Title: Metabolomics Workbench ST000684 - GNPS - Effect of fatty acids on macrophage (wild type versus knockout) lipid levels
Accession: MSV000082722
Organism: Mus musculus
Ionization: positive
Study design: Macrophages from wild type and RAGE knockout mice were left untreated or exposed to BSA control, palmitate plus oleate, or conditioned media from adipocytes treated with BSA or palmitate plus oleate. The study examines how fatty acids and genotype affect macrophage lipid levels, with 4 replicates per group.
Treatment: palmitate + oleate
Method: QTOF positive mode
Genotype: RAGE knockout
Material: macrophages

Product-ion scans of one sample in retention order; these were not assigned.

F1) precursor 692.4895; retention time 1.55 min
[184.0734,0.045]
[397.3110,0.124]
[414.3315,0.091]
[518.3156,0.075]
[528.3228,0.044]
[577.5176,0.262]
[675.3315,0.047]
[675.4617,0.067]
[675.5041,0.028]
[692.4922,1.000]

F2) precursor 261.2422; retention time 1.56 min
[98.9752,1.000]
[99.9782,0.550]
[140.0012,0.399]
[141.0006,0.114]
[142.0786,0.114]
[158.9955,0.109]
[159.0350,0.253]
[159.9978,0.266]
[160.0359,0.230]
[261.2393,0.185]

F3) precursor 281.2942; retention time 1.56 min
[121.0271,0.037]
[122.0329,0.027]
[123.0324,0.028]
[149.0228,0.369]
[150.0259,0.487]
[151.0270,0.701]
[205.0876,0.028]
[206.0901,0.048]
[207.0911,0.128]
[281.2942,1.000]

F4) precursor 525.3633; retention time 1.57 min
[184.0718,0.213]
[185.0762,0.097]
[186.0765,0.122]
[187.0823,0.034]
[340.2895,0.016]
[465.2155,0.018]
[490.3853,0.010]
[507.3365,0.015]
[507.3488,0.011]
[525.3641,1.000]

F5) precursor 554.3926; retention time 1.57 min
[104.1071,0.022]
[184.0732,0.110]
[478.3308,0.073]
[496.3406,1.000]
[554.3936,0.166]

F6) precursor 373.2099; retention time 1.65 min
[59.0638,0.023]
[271.9400,0.030]
[283.2623,0.127]
[284.2675,0.313]
[306.2567,0.013]
[324.2584,0.040]
[338.2755,0.012]
[355.2787,0.021]
[356.3277,0.021]
[373.2118,1.000]

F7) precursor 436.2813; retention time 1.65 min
[155.0137,0.161]
[247.2382,0.103]
[265.2538,0.172]
[376.1782,0.148]
[376.1999,0.132]
[377.1317,0.245]
[393.2564,0.084]
[419.2549,0.364]
[419.3346,0.081]
[436.2859,1.000]

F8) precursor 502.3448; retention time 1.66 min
[120.9666,0.073]
[164.0073,0.128]
[339.2906,0.324]
[361.2705,0.097]
[399.2548,0.045]
[405.3589,0.077]
[443.2750,0.350]
[459.2505,0.588]
[485.3496,0.102]
[502.3499,1.000]

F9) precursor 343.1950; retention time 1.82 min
[163.0724,0.025]
[283.2638,0.189]
[284.2666,1.000]
[302.1441,0.094]
[343.1963,0.928]

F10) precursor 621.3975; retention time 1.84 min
[184.0723,0.041]
[284.2597,0.013]
[301.1408,0.010]
[319.2007,0.020]
[343.1955,0.205]
[517.1196,0.014]
[561.4322,0.016]
[562.2916,0.016]
[562.3152,0.010]
[621.3952,1.000]

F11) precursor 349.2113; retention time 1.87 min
[71.0638,0.016]
[119.0845,0.012]
[149.0173,0.011]
[207.1439,0.011]
[254.9001,0.012]
[296.9117,0.013]
[314.2786,0.017]
[314.9219,0.027]
[332.2926,0.008]
[349.2105,1.000]

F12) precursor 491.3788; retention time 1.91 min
[59.0638,0.127]
[323.0962,0.105]
[379.1639,0.088]
[395.3889,0.097]
[431.2310,0.121]
[435.2169,0.061]
[435.2347,0.122]
[456.3539,0.118]
[474.3836,0.056]
[491.3846,1.000]

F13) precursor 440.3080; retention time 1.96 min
[266.2845,0.052]
[267.2915,0.025]
[268.2876,0.100]
[284.2970,0.036]
[286.3035,0.062]
[319.2026,0.022]
[320.2045,0.057]
[397.2699,0.032]
[422.2936,0.114]
[440.3051,1.000]

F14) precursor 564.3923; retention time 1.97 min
[184.0667,0.036]
[268.3011,0.464]
[286.3112,1.000]
[399.3199,0.055]
[506.3677,0.039]
[529.3918,0.025]
[546.3154,0.026]
[547.3535,0.028]
[547.3728,0.047]
[564.3960,0.812]

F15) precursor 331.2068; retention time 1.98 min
[91.0551,0.504]
[92.0580,0.287]
[98.9850,0.137]
[149.0235,0.616]
[150.0239,0.380]
[205.0852,0.229]
[206.0887,0.267]
[314.1451,1.000]
[314.2764,0.115]
[316.1845,0.184]

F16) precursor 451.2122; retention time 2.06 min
[59.0631,0.014]
[173.0799,0.012]
[307.2441,0.014]
[369.2136,0.023]
[415.3207,0.028]
[433.2975,0.011]
[433.3304,0.017]
[433.3606,0.012]
[434.3539,0.015]
[451.2152,1.000]

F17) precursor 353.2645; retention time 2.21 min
[59.0630,0.016]
[270.1129,0.024]
[295.1986,0.334]
[312.1785,0.029]
[317.2563,0.011]
[335.2867,0.024]
[335.3062,0.030]
[336.2968,0.026]
[336.3369,0.011]
[353.2662,1.000]

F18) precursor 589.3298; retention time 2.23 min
[59.0669,0.028]
[311.2575,0.040]
[425.3135,0.027]
[426.3352,0.066]
[469.1579,0.028]
[469.2556,0.032]
[469.3127,0.028]
[495.3389,0.051]
[529.2989,0.034]
[589.3285,1.000]

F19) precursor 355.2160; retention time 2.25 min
[295.1940,1.000]
[355.2154,0.140]

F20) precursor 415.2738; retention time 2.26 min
[295.1948,1.000]
[355.2183,0.187]
[415.2779,0.152]

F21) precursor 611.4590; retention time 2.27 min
[295.1938,0.959]
[355.2182,0.054]
[551.4346,1.000]
[611.4595,0.204]

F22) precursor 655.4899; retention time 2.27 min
[279.2194,0.139]
[301.1379,0.060]
[301.2107,1.000]
[377.2657,0.622]
[399.2485,0.047]
[535.4539,0.250]
[554.4326,0.045]
[565.4797,0.036]
[595.5021,0.323]
[638.3022,0.044]

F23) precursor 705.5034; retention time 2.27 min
[300.2887,0.057]
[301.2105,0.370]
[301.2934,0.038]
[427.2822,1.000]
[449.2665,0.027]
[585.3874,0.026]
[664.3788,0.085]
[705.5068,0.670]

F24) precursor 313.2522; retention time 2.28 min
[59.0622,0.023]
[91.0547,0.506]
[149.0230,0.647]
[187.1447,0.028]
[205.0856,0.161]
[255.1449,0.025]
[295.1938,1.000]
[295.2394,0.050]
[296.1906,0.029]
[313.2536,0.352]

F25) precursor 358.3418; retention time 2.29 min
[59.0630,0.492]
[256.9610,0.083]
[299.3124,0.055]
[317.1870,0.057]
[317.2656,0.156]
[323.2938,0.093]
[340.3535,0.074]
[341.0930,1.000]
[341.2867,0.054]
[341.3079,0.066]

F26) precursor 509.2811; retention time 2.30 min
[59.0648,0.033]
[368.3176,0.033]
[427.2838,1.000]
[449.2611,0.026]
[451.3382,0.021]
[468.1559,0.032]
[491.3670,0.022]
[491.4077,0.028]
[492.3012,0.052]
[509.2770,0.161]

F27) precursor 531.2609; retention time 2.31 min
[59.0647,0.086]
[274.2773,0.203]
[275.2724,0.197]
[471.2166,0.088]
[471.2641,0.053]
[471.2887,0.053]
[472.2911,0.053]
[472.3372,0.053]
[473.3515,0.070]
[531.2610,1.000]

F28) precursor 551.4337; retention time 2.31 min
[184.0733,0.069]
[185.0742,0.033]
[295.1951,0.833]
[469.2992,0.041]
[491.2982,0.018]
[551.4297,1.000]

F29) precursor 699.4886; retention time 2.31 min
[369.2093,0.394]
[443.2491,0.166]
[579.5351,0.020]
[639.1730,0.019]
[639.4371,0.020]
[639.4557,0.024]
[640.3630,0.035]
[655.3831,0.019]
[655.4480,0.017]
[699.4857,1.000]

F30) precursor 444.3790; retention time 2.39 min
[59.0628,0.218]
[323.2242,0.100]
[324.2165,0.134]
[325.2061,0.060]
[377.3066,0.086]
[384.2346,0.066]
[395.3130,0.064]
[403.2137,0.322]
[427.3809,0.153]
[444.3802,1.000]
